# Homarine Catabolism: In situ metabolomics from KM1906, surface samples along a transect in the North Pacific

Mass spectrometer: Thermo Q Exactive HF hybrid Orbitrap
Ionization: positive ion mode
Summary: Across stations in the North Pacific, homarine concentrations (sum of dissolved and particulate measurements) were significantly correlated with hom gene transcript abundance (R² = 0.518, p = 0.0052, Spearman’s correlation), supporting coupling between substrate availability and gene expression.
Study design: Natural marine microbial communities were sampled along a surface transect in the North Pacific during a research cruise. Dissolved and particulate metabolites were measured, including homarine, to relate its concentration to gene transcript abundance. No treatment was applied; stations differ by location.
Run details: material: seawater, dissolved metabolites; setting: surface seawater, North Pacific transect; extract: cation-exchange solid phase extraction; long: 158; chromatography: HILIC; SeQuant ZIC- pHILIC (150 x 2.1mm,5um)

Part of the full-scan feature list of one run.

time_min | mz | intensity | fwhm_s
3.17 | 384.146 | 1.5e4 | 12
3.19 | 381.138 | 2.1e4 | 46
3.19 | 153.128 | 1.7e4 | 49
3.20 | 113.071 | 2.7e4 | 26
3.20 | 234.918 | 1.8e4 | 11
3.20 | 258.279 | 1.5e4 | 17
3.20 | 167.082 | 1.5e4 | 29
3.22 | 195.113 | 1.8e4 | 10
3.22 | 86.084 | 1.8e4 | 17
3.22 | 198.113 | 1.6e4 | 58
3.24 | 227.477 | 1.7e4 | 21
3.25 | 134.081 | 2.1e4 | 24
3.25 | 275.277 | 1.6e4 | 18
3.25 | 131.163 | 1.6e4 | 35
3.25 | 157.122 | 1.5e4 | 9
3.25 | 237.123 | 1.5e4 | 9
3.27 | 106.066 | 2.2e4 | 33
3.27 | 408.368 | 1.6e4 | 7
3.29 | 482.406 | 2.1e4 | 7
3.29 | 104.037 | 1.5e4 | 20
3.30 | 216.159 | 1.9e4 | 51
3.30 | 71.050 | 1.7e4 | 15
3.30 | 275.175 | 1.5e4 | 11
3.32 | 68.050 | 2.9e4 | 82
3.32 | 160.133 | 2.0e4 | 105
3.32 | 268.154 | 1.5e4 | 16
3.33 | 251.223 | 1.7e4 | 5
3.35 | 221.941 | 2.9e4 | 23
3.35 | 428.276 | 2.0e4 | 46
3.35 | 202.107 | 1.5e4 | 13
3.35 | 521.359 | 1.5e4 | 8
3.36 | 151.050 | 2.5e4 | 20
3.36 | 113.060 | 2.1e4 | 58
3.38 | 165.139 | 2.1e4 | 67
3.38 | 112.112 | 1.7e4 | 16
3.39 | 209.154 | 1.7e4 | 8
3.39 | 182.081 | 1.5e4 | 11
3.41 | 95.019 | 1.7e4 | 63
3.41 | 239.128 | 1.7e4 | 4
3.41 | 381.384 | 1.6e4 | 11
3.44 | 264.160 | 1.7e4 | 90
3.44 | 208.155 | 1.5e4 | 8
3.44 | 278.212 | 1.5e4 | 14
3.44 | 173.955 | 1.5e4 | 8
3.47 | 140.011 | 1.6e4 | 23
3.47 | 263.042 | 1.5e4 | 9
3.49 | 318.300 | 2.0e4 | 27
3.50 | 234.918 | 1.6e4 | 13
3.52 | 340.268 | 6.6e4 | 318
3.52 | 216.160 | 1.7e4 | 8
3.52 | 316.285 | 1.6e4 | 38
3.52 | 191.029 | 1.5e4 | 28
3.53 | 150.113 | 4.7e4 | 26
3.53 | 213.065 | 2.0e4 | 36
3.53 | 213.160 | 1.9e4 | 11
3.53 | 251.223 | 1.6e4 | 20
3.53 | 334.311 | 1.6e4 | 19
3.53 | 273.254 | 1.5e4 | 7
3.55 | 130.006 | 2.1e4 | 12
3.57 | 356.880 | 1.6e4 | 23
3.57 | 225.123 | 1.5e4 | 16
3.58 | 229.118 | 1.8e4 | 54
3.58 | 168.946 | 1.6e4 | 45
3.60 | 122.024 | 3.2e4 | 21
3.60 | 124.112 | 2.8e4 | 81
3.60 | 138.091 | 1.6e4 | 36
3.61 | 140.034 | 4.8e4 | 23
3.61 | 275.277 | 1.9e4 | 28
3.61 | 300.169 | 1.6e4 | 17
3.63 | 225.135 | 2.3e4 | 76
3.65 | 213.114 | 2.2e4 | 21
3.65 | 343.154 | 1.5e4 | 15
3.66 | 120.056 | 7.2e4 | 9
3.66 | 106.066 | 3.0e4 | 21
3.66 | 126.066 | 2.2e4 | 68
3.66 | 108.045 | 2.1e4 | 16
3.66 | 105.070 | 2.0e4 | 8
3.66 | 153.077 | 1.9e4 | 81
3.66 | 120.081 | 1.7e4 | 25
3.66 | 270.155 | 1.7e4 | 17
3.66 | 158.097 | 1.7e4 | 12
3.66 | 133.064 | 1.6e4 | 17
3.68 | 96.056 | 7.5e4 | 14
3.68 | 85.051 | 6.8e4 | 9
3.68 | 98.061 | 6.1e4 | 28
3.68 | 369.135 | 5.9e4 | 25
3.68 | 107.061 | 4.4e4 | 11
3.68 | 69.045 | 4.3e4 | 13
3.68 | 123.056 | 4.2e4 | 6
3.68 | 84.056 | 4.0e4 | 9
3.68 | 111.067 | 3.4e4 | 23
3.68 | 110.072 | 3.3e4 | 25
3.68 | 216.095 | 3.3e4 | 46
3.68 | 70.041 | 3.2e4 | 11
3.68 | 144.081 | 2.8e4 | 10
3.68 | 186.185 | 2.2e4 | 76
3.68 | 150.091 | 2.2e4 | 46
3.68 | 73.040 | 2.1e4 | 24
3.68 | 159.030 | 2.1e4 | 120
3.68 | 126.128 | 2.0e4 | 89
